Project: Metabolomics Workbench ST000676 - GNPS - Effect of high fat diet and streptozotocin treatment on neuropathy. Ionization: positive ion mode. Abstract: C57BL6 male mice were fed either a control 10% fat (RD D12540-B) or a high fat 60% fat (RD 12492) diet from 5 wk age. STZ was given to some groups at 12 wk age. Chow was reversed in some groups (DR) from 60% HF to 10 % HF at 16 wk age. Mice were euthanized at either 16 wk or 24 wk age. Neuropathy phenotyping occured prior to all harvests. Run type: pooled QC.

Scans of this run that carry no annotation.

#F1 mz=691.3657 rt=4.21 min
**weak (0-10%)** 691.366
**medium (10-50%)** 301.141
**strong (50-100%)** 413.268

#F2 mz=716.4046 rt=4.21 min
**weak (0-10%)** 271.146 438.203 565.319
**medium (10-50%)** 119.084 431.240 563.276 565.288 658.458
**strong (50-100%)** 699.383 716.412

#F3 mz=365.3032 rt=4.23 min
**weak (0-10%)** 121.094 149.026 241.067 279.158 306.154 320.308 348.201 348.248
**medium (10-50%)** 320.292
**strong (50-100%)** 365.306

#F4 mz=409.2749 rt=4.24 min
**weak (0-10%)** 168.035 262.151 279.163 391.280
**medium (10-50%)** 150.027 167.036 280.165 409.275
**strong (50-100%)** 149.022 392.290

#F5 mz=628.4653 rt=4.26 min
**weak (0-10%)** 119.085 355.209 371.103 453.357 568.246 611.483
**medium (10-50%)** 177.090 569.363 611.433
**strong (50-100%)** 628.460

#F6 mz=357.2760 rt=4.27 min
**weak (0-10%)** 83.084 149.131 201.156 206.196 311.253 316.195 323.304 339.348
**medium (10-50%)** 293.233
**strong (50-100%)** 340.357

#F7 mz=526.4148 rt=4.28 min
**weak (0-10%)** 133.063 169.082 297.176 327.182 413.270 425.174 509.435
**medium (10-50%)** 177.090 256.266
**strong (50-100%)** 526.415

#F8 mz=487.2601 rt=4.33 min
**weak (0-10%)** 97.081 133.066 159.014 171.118 209.095 215.087 323.185 426.900
**medium (10-50%)** 353.186
**strong (50-100%)** 487.262

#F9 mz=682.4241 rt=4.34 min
**medium (10-50%)** 119.084 133.064 237.159 279.115 307.116 397.196 531.276 641.272 665.470
**strong (50-100%)** 665.352

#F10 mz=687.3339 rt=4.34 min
**weak (0-10%)** 150.027 167.029 205.086 206.086 280.161
**medium (10-50%)** 149.023 279.160 391.282 392.286
**strong (50-100%)** 687.333

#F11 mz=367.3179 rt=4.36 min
**weak (0-10%)** 59.065 88.078 89.066 279.094 280.100 322.314 331.314
**medium (10-50%)** 89.116
**strong (50-100%)** 88.113 367.319

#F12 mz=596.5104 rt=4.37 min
**weak (0-10%)** 89.066 177.113 284.332 317.126 341.337 561.469 579.408
**medium (10-50%)** 579.489
**strong (50-100%)** 596.515

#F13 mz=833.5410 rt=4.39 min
**weak (0-10%)** 163.110 486.223 686.392 760.427 760.471 816.475 816.523
**medium (10-50%)** 219.175 704.393
**strong (50-100%)** 833.543

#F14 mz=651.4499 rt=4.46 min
**weak (0-10%)** 312.326 338.337
**medium (10-50%)** 198.086 219.173 313.328 314.338 339.345 416.256 634.420
**strong (50-100%)** 651.452

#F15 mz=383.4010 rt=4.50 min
**weak (0-10%)** 81.071 133.061 145.096 157.103 163.146 338.345 365.305 365.318
**strong (50-100%)** 301.141 383.402

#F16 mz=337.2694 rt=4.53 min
**weak (0-10%)** 123.084 212.108 219.060 279.087 303.295 321.310 321.320 337.269
**strong (50-100%)** 59.062

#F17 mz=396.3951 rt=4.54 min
**weak (0-10%)** 59.089 97.111 118.123 154.036 321.311 379.190 379.361
**medium (10-50%)** 338.343
**strong (50-100%)** 59.063 396.396

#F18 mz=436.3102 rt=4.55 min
**weak (0-10%)** 98.975 217.055 275.168 374.272 391.290 419.318
**medium (10-50%)** 149.022 419.168
**strong (50-100%)** 376.289 436.311

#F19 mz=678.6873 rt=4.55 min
**weak (0-10%)** 605.315 661.461
**medium (10-50%)** 322.323 323.321 338.344 341.100 341.353
**strong (50-100%)** 339.348 340.350 678.688

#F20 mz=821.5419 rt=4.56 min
**weak (0-10%)** 338.273 393.304 512.282 804.503 804.545
**medium (10-50%)** 219.176 350.173 568.341
**strong (50-100%)** 786.514 821.536

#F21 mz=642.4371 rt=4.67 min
**weak (0-10%)** 456.143 511.190 512.198 513.198 568.259 621.310 624.322 625.419
**medium (10-50%)** 569.260
**strong (50-100%)** 625.324

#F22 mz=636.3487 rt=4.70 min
**weak (0-10%)** 223.052 565.245 565.253 601.487 619.293 619.334 619.430 622.336
**medium (10-50%)** 509.185
**strong (50-100%)** 621.311

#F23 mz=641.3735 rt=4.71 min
**weak (0-10%)** 336.179 455.129 456.132 510.187 567.254 623.319
**medium (10-50%)** 511.193 512.195 568.259
**strong (50-100%)** 624.322

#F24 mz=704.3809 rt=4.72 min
**weak (0-10%)** 84.081 355.071 357.067 373.098 445.129 643.287
**medium (10-50%)** 447.123 621.309 704.385
**strong (50-100%)** 644.293

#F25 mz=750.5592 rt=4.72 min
**weak (0-10%)** 129.102 130.100 130.158 565.477 565.498 621.315 622.323 732.474
**medium (10-50%)** 184.073
**strong (50-100%)** 750.562

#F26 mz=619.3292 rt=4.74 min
**medium (10-50%)** 565.229
**strong (50-100%)** 509.182 565.257

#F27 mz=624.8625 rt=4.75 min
**medium (10-50%)** 223.052 224.054 337.188 455.130 456.137 567.243 569.266
**strong (50-100%)** 511.195 512.195 568.258

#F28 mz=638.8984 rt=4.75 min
**medium (10-50%)** 223.052 279.116 335.179 453.125 510.191 565.250 566.254
**strong (50-100%)** 509.187 621.312 622.317

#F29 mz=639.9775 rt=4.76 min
**weak (0-10%)** 223.052 336.181 454.129 509.187
**medium (10-50%)** 510.191 511.194 566.254 567.257
**strong (50-100%)** 622.317 623.320

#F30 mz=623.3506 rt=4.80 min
**medium (10-50%)** 223.052 224.055 280.118 336.181 454.128 455.131 566.254
**strong (50-100%)** 510.189 511.193 567.255

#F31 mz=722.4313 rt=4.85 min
**weak (0-10%)** 101.107 433.150 509.185 565.255 720.112
**medium (10-50%)** 102.128 621.311
**strong (50-100%)** 722.431

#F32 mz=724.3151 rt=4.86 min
**weak (0-10%)** 102.128 103.131 279.112 288.081 297.123 621.315 622.313 623.318
**medium (10-50%)** 683.235
**strong (50-100%)** 724.321

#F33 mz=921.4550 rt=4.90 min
**medium (10-50%)** 301.141
**strong (50-100%)** 643.294 921.449

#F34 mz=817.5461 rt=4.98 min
**weak (0-10%)** 179.106 470.231 576.270 582.360 744.467
**medium (10-50%)** 219.175 632.338 688.399 800.522
**strong (50-100%)** 817.552

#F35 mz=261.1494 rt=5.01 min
**medium (10-50%)** 99.979 140.001 141.007 158.992 159.036 159.996 201.061 219.121 226.180
**strong (50-100%)** 98.974

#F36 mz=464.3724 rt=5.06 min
**weak (0-10%)** 149.024 306.031 383.325 417.334 419.312 447.140
**medium (10-50%)** 447.388 447.405
**strong (50-100%)** 74.098 464.378

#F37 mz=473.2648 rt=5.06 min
**weak (0-10%)** 361.197
**medium (10-50%)** 147.020 361.165 413.260 417.221
**strong (50-100%)** 59.061 417.169

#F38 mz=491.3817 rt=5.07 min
**weak (0-10%)** 100.110 100.121 101.105 197.091 357.298 362.191 473.436 474.308
**medium (10-50%)** 59.063
**strong (50-100%)** 491.388

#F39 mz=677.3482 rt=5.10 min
**weak (0-10%)** 59.062 186.094 579.535 617.205 659.548 675.547
**medium (10-50%)** 185.077 186.075
**strong (50-100%)** 184.073 677.350

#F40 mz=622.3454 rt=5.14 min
**medium (10-50%)** 119.085 454.116 493.188 509.191 510.174 510.196 549.247 566.252
**strong (50-100%)** 605.321 605.422

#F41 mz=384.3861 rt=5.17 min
**weak (0-10%)** 62.063 159.114 301.151 302.140 310.314 366.370 366.380
**medium (10-50%)** 296.296 367.366
**strong (50-100%)** 384.391

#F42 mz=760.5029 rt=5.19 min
**weak (0-10%)** 59.062 619.490 619.510 700.476 700.510 758.147
**medium (10-50%)** 184.073 619.461
**strong (50-100%)** 575.511 760.502

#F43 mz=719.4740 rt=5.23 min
**weak (0-10%)** 451.414 497.265 661.235 702.423
**medium (10-50%)** 219.174 301.139 441.304 497.287 702.469
**strong (50-100%)** 184.072

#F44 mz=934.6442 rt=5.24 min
**weak (0-10%)** 471.243 527.304 581.239 637.303 675.357 731.419 805.493
**medium (10-50%)** 693.364 749.429
**strong (50-100%)** 934.644

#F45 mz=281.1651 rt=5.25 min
**weak (0-10%)** 121.029 122.030 123.033 205.085 206.089
**medium (10-50%)** 149.023 207.092 281.166
**strong (50-100%)** 150.026 151.027

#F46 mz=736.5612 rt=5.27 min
**weak (0-10%)** 550.496 551.480 719.529
**medium (10-50%)** 184.074 736.554
**strong (50-100%)** 678.509

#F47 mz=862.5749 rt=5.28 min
**weak (0-10%)** 59.062 673.538 677.632 804.594 827.594 844.480 845.520 845.551
**medium (10-50%)** 602.525
**strong (50-100%)** 862.581

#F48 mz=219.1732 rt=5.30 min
**weak (0-10%)** 133.100 145.101 147.119 158.993 161.098 173.096
**medium (10-50%)** 98.975 159.033 203.143
**strong (50-100%)** 219.173

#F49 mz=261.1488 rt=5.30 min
**medium (10-50%)** 99.976 99.980 158.995 160.044 201.021 244.136
**strong (50-100%)** 98.977 140.002

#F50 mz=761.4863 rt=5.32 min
**weak (0-10%)** 184.073 620.479 688.386 688.427 703.571 744.461
**medium (10-50%)** 219.175 575.508 632.329
**strong (50-100%)** 576.508

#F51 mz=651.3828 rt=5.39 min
**weak (0-10%)** 175.015 231.075 231.086 253.118 595.339
**medium (10-50%)** 159.082 215.143 539.261 595.314
**strong (50-100%)** 651.384

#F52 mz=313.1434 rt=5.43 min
**weak (0-10%)** 150.038 161.127 255.105 295.184 296.187 296.221
**medium (10-50%)** 205.084 313.147
**strong (50-100%)** 91.054 149.023

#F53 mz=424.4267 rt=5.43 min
**weak (0-10%)** 407.214 407.361
**medium (10-50%)** 59.064 239.150 336.321 407.342 407.380 407.408
**strong (50-100%)** 424.431

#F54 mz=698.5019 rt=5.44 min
**weak (0-10%)** 119.087 385.289 557.485 627.581 640.528 653.415 653.484 681.466
**medium (10-50%)** 653.438
**strong (50-100%)** 698.500

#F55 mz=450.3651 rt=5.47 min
**weak (0-10%)** 57.073 60.083 149.025 391.284 433.403
**medium (10-50%)** 60.065
**strong (50-100%)** 59.062

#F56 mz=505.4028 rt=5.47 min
**strong (50-100%)** 59.064

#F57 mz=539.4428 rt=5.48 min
**weak (0-10%)** 59.074 88.116 105.029 479.253 522.398 522.428
**medium (10-50%)** 59.063 261.112
**strong (50-100%)** 539.447

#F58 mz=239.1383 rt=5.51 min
**medium (10-50%)** 105.031 105.040 127.057 155.043 155.057 170.083 197.095 221.169
**strong (50-100%)** 163.079 197.119

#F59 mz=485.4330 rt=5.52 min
**weak (0-10%)** 71.060 266.284
**medium (10-50%)** 59.063
**strong (50-100%)** 485.430

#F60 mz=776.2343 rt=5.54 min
**weak (0-10%)** 355.084 519.138 591.517
**medium (10-50%)** 355.067 371.098 445.118 593.452 717.454 741.198
**strong (50-100%)** 776.241
